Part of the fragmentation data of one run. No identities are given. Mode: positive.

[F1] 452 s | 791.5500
m/e,rel. int. (%)
123.093,8
125.106,7
128.140,11
129.100,100
130.106,18
130.159,67
131.159,7
260.168,18
553.304,6
607.371,5

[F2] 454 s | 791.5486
m/e,rel. int. (%)
124.086,8
125.071,5
129.103,100
130.158,85
131.164,7
441.220,8
487.288,6
552.326,7
607.390,6
608.380,7
609.402,5
665.456,5
686.447,15

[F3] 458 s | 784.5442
m/e,rel. int. (%)
122.098,100
123.098,15
124.089,15
132.992,4
439.215,5
495.259,6
608.388,5

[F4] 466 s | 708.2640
m/e,rel. int. (%)
279.120,4
317.039,6
333.054,4
383.087,4
433.121,6
435.105,5
607.391,4
651.205,13
652.203,5
667.234,100
668.239,21
669.234,31
670.240,7
685.244,4

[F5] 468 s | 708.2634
m/e,rel. int. (%)
169.193,6
241.189,6
243.173,8
272.085,9
279.111,8
299.024,8
300.031,10
301.025,6
315.050,10
317.023,7
333.057,12
383.072,21
399.075,12
401.061,6
417.109,12
419.108,6
433.119,7
435.118,10
463.059,10
611.165,6
651.202,19
656.378,6
667.236,100
668.240,52
669.228,40
670.226,13
671.231,9
685.239,9

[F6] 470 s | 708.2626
m/e,rel. int. (%)
130.162,8
135.094,8
173.142,7
260.159,7
294.985,7
318.025,6
333.063,15
339.109,8
383.075,16
416.126,8
417.120,8
433.119,10
434.131,7
495.265,7
526.458,11
551.325,7
611.167,8
635.257,8
651.207,9
663.442,12
667.234,100
668.232,36
669.222,47
670.232,15
685.238,7
686.248,9
706.640,7
708.257,7

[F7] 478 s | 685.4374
m/e,rel. int. (%)
184.074,8
260.159,7
289.200,5
613.516,11
615.492,6
617.509,15
685.433,100

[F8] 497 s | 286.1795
m/e,rel. int. (%)
119.087,9
130.069,8
144.087,10
146.060,21
147.078,7
158.060,7
160.110,11
162.059,7
174.060,5
175.065,70
176.070,10
183.072,7
186.059,100
187.059,16
188.075,30
189.092,5
198.102,7
200.071,19
202.091,9
206.973,10
214.132,10
268.160,8
268.254,6
284.337,10

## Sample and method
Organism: Pseudomonas aeruginosa
Mass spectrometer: microTOF LC
This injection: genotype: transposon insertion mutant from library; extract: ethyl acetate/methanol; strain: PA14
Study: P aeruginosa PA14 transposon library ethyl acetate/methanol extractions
